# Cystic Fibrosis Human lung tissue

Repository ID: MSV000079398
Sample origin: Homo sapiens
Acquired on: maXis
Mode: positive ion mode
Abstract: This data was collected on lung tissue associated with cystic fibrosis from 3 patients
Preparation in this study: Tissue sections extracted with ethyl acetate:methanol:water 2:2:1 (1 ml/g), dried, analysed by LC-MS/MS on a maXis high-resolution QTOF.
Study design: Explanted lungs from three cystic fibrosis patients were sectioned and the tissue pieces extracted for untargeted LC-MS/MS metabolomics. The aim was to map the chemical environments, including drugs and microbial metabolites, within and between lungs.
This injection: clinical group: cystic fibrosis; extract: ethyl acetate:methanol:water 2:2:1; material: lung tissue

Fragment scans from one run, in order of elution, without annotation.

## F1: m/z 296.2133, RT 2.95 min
<mz_array>98.0987 158.1172 296.2139</mz_array>
<intensity_array>38 220 1000</intensity_array>

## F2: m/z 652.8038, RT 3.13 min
<mz_array>129.1031 147.1133 209.0923 213.0858 226.1163 230.1069 244.1258 258.1450 276.1551 319.1366 332.1249 415.1621 518.2786 544.2019 652.8032</mz_array>
<intensity_array>192 117 113 109 186 48 118 80 54 57 57 121 56 127 1000</intensity_array>

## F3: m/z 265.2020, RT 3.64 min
<mz_array>143.0837 198.1523 207.1627 214.1736 235.1737 244.1797 245.1825 256.2016 265.2031</mz_array>
<intensity_array>47 126 113 70 183 326 62 45 1000</intensity_array>

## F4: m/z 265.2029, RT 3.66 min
<mz_array>96.0816 140.1037 145.1033 157.1010 161.1321 169.1324 175.1332 198.1559 205.1664 206.1703 207.1588 213.1652 214.1673 215.1747 235.1761 244.1790 245.1807 256.1998 260.1650 265.2033</mz_array>
<intensity_array>19 48 21 32 18 30 19 221 28 73 81 27 35 28 133 409 68 31 20 1000</intensity_array>

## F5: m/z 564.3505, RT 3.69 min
<mz_array>102.0556 104.0566 129.1027 130.0877 147.1111 173.0923 184.1106 197.1254 199.1138 201.0830 209.0911 213.0872 215.1367 216.1402 226.1171 227.1084 231.1473 240.1313 241.1303 243.1348 244.1279 245.1078 258.1523 262.1407 344.1297 355.1651 373.1709 406.2166 409.2070 415.1652 492.2799 500.2763 538.2394 545.2029 559.9295 561.6342</mz_array>
<intensity_array>129 97 1000 136 199 100 118 93 157 145 216 401 114 94 393 126 99 321 93 89 119 99 96 354 149 93 104 103 199 184 92 107 122 99 93 86</intensity_array>

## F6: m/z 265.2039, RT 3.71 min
<mz_array>107.0845 112.1125 119.0854 126.0923 145.1019 159.0909 161.1331 171.1167 198.1556 205.1636 206.1715 207.1609 214.1680 215.1746 235.1741 244.1800 245.1819 256.1972 265.2037</mz_array>
<intensity_array>19 13 15 12 16 11 12 11 160 20 43 47 20 16 115 439 35 36 1000</intensity_array>

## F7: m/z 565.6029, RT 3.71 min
<mz_array>102.0550 129.1024 147.1131 185.0900 201.0847 209.0927 210.0885 213.0875 213.1179 215.1378 226.1180 231.1502 240.1352 241.1353 244.1291 247.0746 258.1484 262.1383 263.1047 331.1587 337.1483 344.1268 345.1294 356.1642 373.1682 382.1706 391.1962 409.2041 410.2108 411.1932 415.1613 447.1503 537.2962 544.2051 560.2662 565.6025</mz_array>
<intensity_array>45 247 41 30 46 39 17 92 16 48 75 18 104 22 61 21 26 71 19 17 21 72 17 21 36 18 17 52 22 26 35 24 26 20 20 1000</intensity_array>

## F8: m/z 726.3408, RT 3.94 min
<mz_array>129.1019 166.0868 201.0860 213.0835 226.1195 240.1301 241.1358 244.1286 294.1768 344.1283 544.2104 567.2361 726.3378</mz_array>
<intensity_array>415 79 78 54 57 257 61 111 127 51 55 52 1000</intensity_array>

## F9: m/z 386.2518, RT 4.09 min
<mz_array>116.1086 158.1156 386.2516</mz_array>
<intensity_array>77 80 1000</intensity_array>

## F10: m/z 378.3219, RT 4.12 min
<mz_array>98.0971 99.0801 99.0989 115.0758 116.0724 116.1079 117.0747 117.1094 118.1097 127.0763 149.1372 156.1407 158.1177 159.1206 186.1459 257.1901 296.2141 296.7109 297.2125 337.7375 375.2555 375.7629 376.2638 376.7673</mz_array>
<intensity_array>44 21 27 98 85 167 27 53 27 43 24 34 182 84 26 20 38 62 23 24 46 1000 381 68</intensity_array>

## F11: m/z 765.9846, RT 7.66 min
<mz_array>104.1073 184.0711 459.2472 460.2488 461.2488 496.3402 518.3202 519.3219 520.3246 763.9711</mz_array>
<intensity_array>190 71 435 165 46 57 1000 348 109 56</intensity_array>

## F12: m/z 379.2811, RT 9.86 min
<mz_array>127.0332 250.0800 379.2817</mz_array>
<intensity_array>34 47 1000</intensity_array>

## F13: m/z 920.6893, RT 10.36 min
<mz_array>177.1118 789.9810 920.6767</mz_array>
<intensity_array>532 1000 771</intensity_array>

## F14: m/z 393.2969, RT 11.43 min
<mz_array>149.0248 393.2973</mz_array>
<intensity_array>48 1000</intensity_array>

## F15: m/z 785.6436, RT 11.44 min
<mz_array>124.9998 146.9823 184.0738 185.0747 200.9541 309.2416 335.2581 336.2559 337.2744 338.2700 393.2945 514.8924 595.4684 783.5735 785.6505</mz_array>
<intensity_array>28 44 1000 42 28 26 104 25 98 26 36 23 23 29 25</intensity_array>

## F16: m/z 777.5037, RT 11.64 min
<mz_array>184.0732 185.0760 337.2702 361.2794 774.5051 774.6310 775.6494</mz_array>
<intensity_array>1000 86 38 32 38 132 72</intensity_array>

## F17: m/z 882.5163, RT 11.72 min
<mz_array>133.1017 184.0740 265.0114 283.0196 284.0218 313.2715 314.2807 415.2216 461.2082 463.2266 599.5027 600.5012 601.5084 602.5068 621.4867 622.4813 815.4719 816.4755 882.5145</mz_array>
<intensity_array>31 100 92 1000 68 169 47 41 48 36 82 164 104 52 51 36 68 37 303</intensity_array>

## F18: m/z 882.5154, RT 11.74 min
<mz_array>133.1025 146.9843 184.0746 203.1778 265.0072 269.2328 283.0184 284.0199 313.2731 314.2774 462.2101 463.2131 599.4973 600.5082 601.5099 602.5078 621.4827 622.4904 625.5238 639.4902 809.6599 815.4759 878.5477 879.5816 882.5178</mz_array>
<intensity_array>47 72 202 56 43 56 1000 59 157 59 43 43 133 72 239 40 144 79 41 54 54 44 55 78 370</intensity_array>

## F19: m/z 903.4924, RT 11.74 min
<mz_array>133.1042 145.0984 146.9796 147.1137 173.1311 184.0700 265.2544 268.9772 283.0218 286.9892 305.0026 339.2878 340.2929 433.3025 437.1973 624.5175 625.5165 626.5193 627.5244 628.5122 647.2615 653.6011 776.5766 900.5469 903.4880</mz_array>
<intensity_array>60 48 55 52 37 44 43 40 104 535 39 158 41 46 42 101 1000 441 170 50 42 42 39 50 346</intensity_array>

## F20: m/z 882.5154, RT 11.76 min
<mz_array>184.0728 265.0042 283.0192 284.0255 286.9889 313.2729 314.2747 339.2869 415.2063 599.4990 600.4976 601.5021 602.5120 609.5234 625.5236 626.5253 816.4880 878.5652 878.7241 879.4877 879.5441 879.5887 880.5890 880.7234 882.5200</mz_array>
<intensity_array>237 65 1000 55 164 52 47 74 54 84 144 129 96 113 120 98 64 124 60 56 47 48 90 51 328</intensity_array>

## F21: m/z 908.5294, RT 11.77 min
<mz_array>119.0864 175.1465 184.0736 203.1820 247.2406 265.0084 265.2562 283.0181 284.0210 285.0223 286.9886 339.2861 340.2924 341.2927 625.5076 626.5193 627.5187 628.5162 647.4870 648.5068 649.5165 665.4990 837.6703 908.5359</mz_array>
<intensity_array>62 58 46 47 37 113 57 1000 38 47 75 80 39 49 90 175 297 73 84 42 40 39 40 364</intensity_array>

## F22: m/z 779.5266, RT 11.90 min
<mz_array>124.9983 146.9788 166.0693 184.0729 185.0761 186.0710 339.2859 340.2952 361.2670 601.4708 775.6291 776.5082 776.6424 777.5030 779.5334</mz_array>
<intensity_array>41 52 28 1000 71 55 113 32 42 35 51 32 38 72 165</intensity_array>

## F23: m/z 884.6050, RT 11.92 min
<mz_array>184.0753 198.9668 283.0178 284.0229 366.1053 601.5209 602.5159 603.5248 609.5214 722.5435 817.5065 884.6037</mz_array>
<intensity_array>40 13 125 16 11 17 18 31 11 30 20 1000</intensity_array>

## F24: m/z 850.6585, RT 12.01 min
<mz_array>125.0019 146.9780 184.0736 185.0767 575.4988 576.5026 847.6567 848.6247 850.6646</mz_array>
<intensity_array>37 30 1000 29 48 47 23 21 37</intensity_array>

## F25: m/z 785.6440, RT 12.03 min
<mz_array>119.0855 121.0998 166.0644 175.1493 184.0725 185.0777 203.1788 313.2706 314.2720 337.2732 339.2873 361.2672 599.5012 600.5027 605.5510 647.5027 737.5056 771.5177 781.5672 782.5607 785.6385</mz_array>
<intensity_array>30 22 23 26 1000 47 22 93 38 256 215 32 447 124 22 33 31 20 41 25 36</intensity_array>

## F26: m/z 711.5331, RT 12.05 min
<mz_array>109.0986 123.1158 146.9806 165.1612 184.0722 211.2039 212.2062 239.2352 285.2393 313.2726 523.4709 524.4740 525.4791 528.4722 571.4709 652.4406 708.5466 711.5411</mz_array>
<intensity_array>24 37 42 26 29 30 21 23 55 49 1000 280 56 40 36 28 31 119</intensity_array>

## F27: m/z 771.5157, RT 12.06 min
<mz_array>137.1309 165.1609 184.0728 185.0752 195.0053 313.2710 337.2724 338.2819 339.2889 340.2895 459.2400 599.5002 600.5032 737.5015 767.5078 768.5057 769.4964</mz_array>
<intensity_array>75 94 1000 91 94 126 596 70 437 75 59 372 135 71 103 61 176</intensity_array>

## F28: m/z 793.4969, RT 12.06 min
<mz_array>95.0847 109.0995 120.9668 121.1007 161.1313 176.9935 184.0731 185.0749 195.0023 196.0074 265.2550 313.2736 314.2768 337.2727 338.2749 339.2887 340.2916 341.2909 363.2899 364.2898 439.2223 457.2269 459.2466 460.2494 599.4988 600.5036 601.5073 602.5111 621.4816 622.4883 737.5164 738.5048 739.5044 789.6215 790.6316 793.4967</mz_array>
<intensity_array>43 47 43 77 40 52 445 79 851 59 41 177 44 821 288 1000 302 55 65 43 79 140 159 52 145 479 307 69 93 41 153 83 39 128 82 804</intensity_array>

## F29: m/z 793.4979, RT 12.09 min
<mz_array>105.0705 107.0862 108.0896 109.1030 135.1163 145.0985 176.9933 184.0727 185.0744 195.0026 196.0087 203.1778 204.1815 269.2310 313.2734 314.2767 337.2727 338.2740 339.2887 340.2911 341.2952 363.2856 457.2304 459.2430 599.5001 600.5049 601.5101 602.5091 621.4925 622.4828 639.4897 737.5091 738.5093 789.6172 790.6241 793.4976</mz_array>
<intensity_array>41 66 41 45 45 42 68 669 105 958 48 49 62 48 263 176 755 264 745 203 60 114 119 112 192 539 299 113 109 52 49 114 74 166 170 1000</intensity_array>

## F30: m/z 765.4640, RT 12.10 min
<mz_array>184.0739 185.0782 186.0768 195.0025 198.9726 199.9759 216.9840 247.2426 299.1906 301.2123 311.2596 313.2718 314.2755 337.2740 339.2884 340.2946 487.2489 489.2485 509.2263 511.2451 573.4757 575.5006 576.5059 577.5150 711.4819 762.6014 763.6022 765.4650</mz_array>
<intensity_array>1000 78 72 55 543 45 81 43 68 57 101 68 44 178 153 76 67 51 76 52 60 346 238 46 47 213 132 648</intensity_array>

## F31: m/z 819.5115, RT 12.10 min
<mz_array>91.0559 107.0850 125.0031 176.9950 184.0730 185.0756 186.0724 195.0035 196.0033 197.0023 198.9753 247.2431 265.2563 313.2758 337.2737 339.2862 340.2894 363.2877 364.2892 365.3000 387.2857 459.2385 463.2144 481.2339 625.5157 626.5175 627.5223 628.5259 647.4988 815.4702 815.6900 816.4771 816.6142 816.6896 817.4937 819.5128</mz_array>
<intensity_array>60 50 57 54 850 126 57 708 49 58 141 65 63 75 77 357 215 283 82 61 57 60 78 62 113 538 366 82 81 115 220 254 86 143 249 1000</intensity_array>

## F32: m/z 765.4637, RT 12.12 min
<mz_array>95.0850 121.1006 123.1126 135.1179 151.1497 163.1465 176.9923 184.0729 185.0735 195.0035 198.9740 216.9843 237.2219 247.2400 265.2508 299.1930 301.2080 311.2552 313.2689 337.2711 338.2684 339.2849 340.2996 487.2428 509.2061 575.5020 576.5052 577.5051 579.5059 691.4238 762.5149 762.6011 763.5867 765.4602</mz_array>
<intensity_array>24 46 23 21 32 21 26 366 32 77 192 39 43 43 40 23 30 77 46 57 23 61 20 33 23 1000 411 187 26 29 22 79 28 259</intensity_array>

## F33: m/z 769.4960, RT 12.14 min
<mz_array>107.0865 121.0999 176.9922 184.0721 185.0727 195.0029 196.0068 198.9731 237.2258 265.2535 266.2569 312.2627 337.2685 339.2792 413.1960 575.4988 576.5043 577.5048 578.5123 597.5150 599.5045 601.5211 765.4655 766.4678 766.5291 767.4704 767.5187 769.4966</mz_array>
<intensity_array>44 38 57 379 44 1000 45 72 44 68 51 56 81 66 50 178 579 194 49 38 68 48 127 166 61 46 68 722</intensity_array>

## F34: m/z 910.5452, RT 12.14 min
<mz_array>105.0699 119.0865 133.1011 184.0719 198.9707 203.1797 216.9820 265.0079 283.0185 284.0188 285.0199 286.9904 341.3050 342.3041 443.2560 444.2472 463.2179 627.5381 628.5317 629.5439 630.5421 649.5203 650.5190 776.5285 841.4821 842.5065 843.5139 907.5195 910.5491</mz_array>
<intensity_array>45 41 58 41 60 49 51 79 1000 86 50 47 138 107 51 34 60 202 206 284 97 113 104 34 72 47 48 39 345</intensity_array>

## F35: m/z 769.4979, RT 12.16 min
<mz_array>109.1022 123.1179 146.9833 176.9899 184.0714 185.0769 195.0024 196.0040 198.9713 313.2698 337.2731 487.2458 517.4149 575.5029 576.5070 577.5091 578.5104 597.4855 598.4807 599.5103 702.4841 765.4627 766.4799 766.5301 769.4960</mz_array>
<intensity_array>47 37 105 62 300 71 1000 90 58 44 66 33 39 275 687 351 55 39 36 50 36 42 37 53 938</intensity_array>

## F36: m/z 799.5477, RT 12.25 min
<mz_array>146.9822 184.0723 339.2853 363.2799 795.5175 796.5214 796.6154 797.5326</mz_array>
<intensity_array>72 1000 107 52 80 112 63 108</intensity_array>

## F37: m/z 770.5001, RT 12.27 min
<mz_array>109.1040 124.9973 146.9810 149.1346 176.9911 184.0721 195.0030 196.0085 197.0117 337.2642 339.2899 363.2804 489.2566 575.5011 576.5045 577.5120 578.5193 597.4861 598.4849 601.5133 633.5560 641.4107 700.4818 766.5256 767.5488 768.4652 770.5014</mz_array>
<intensity_array>52 50 66 74 51 427 1000 97 48 47 62 55 42 78 73 63 68 79 90 52 43 46 62 43 49 64 429</intensity_array>

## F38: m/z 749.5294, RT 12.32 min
<mz_array>146.9791 149.1345 184.0729 185.0759 239.2383 313.2713 314.2717 315.2780 339.2876 340.2927 563.5007 575.5057 576.5050 577.5021 747.5988 749.5388</mz_array>
<intensity_array>97 73 1000 100 64 368 112 59 376 166 59 84 75 63 50 48</intensity_array>

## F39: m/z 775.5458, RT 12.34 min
<mz_array>124.9986 135.1149 146.9821 149.1371 165.1696 184.0725 285.2352 313.2699 314.2704 325.2768 339.2895 339.3470 340.2924 341.2942 433.2395 434.2256 459.2465 460.2521 489.2421 490.2478 571.4696 593.4540 594.4449 601.5186 603.5282 718.4366 771.5114 772.5219 773.5258 773.6274</mz_array>
<intensity_array>55 74 73 64 54 617 44 73 49 37 1000 48 249 81 55 46 61 41 43 61 77 120 68 96 42 41 126 188 64 53</intensity_array>

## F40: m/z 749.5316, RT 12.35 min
<mz_array>146.9820 184.0728 257.2420 313.2718 314.2727 339.2872 340.2886 341.2882 433.2281 563.4985 575.5065 576.4971 577.4934 746.6007 747.6017</mz_array>
<intensity_array>93 1000 77 444 107 789 278 53 119 182 162 57 93 65 64</intensity_array>
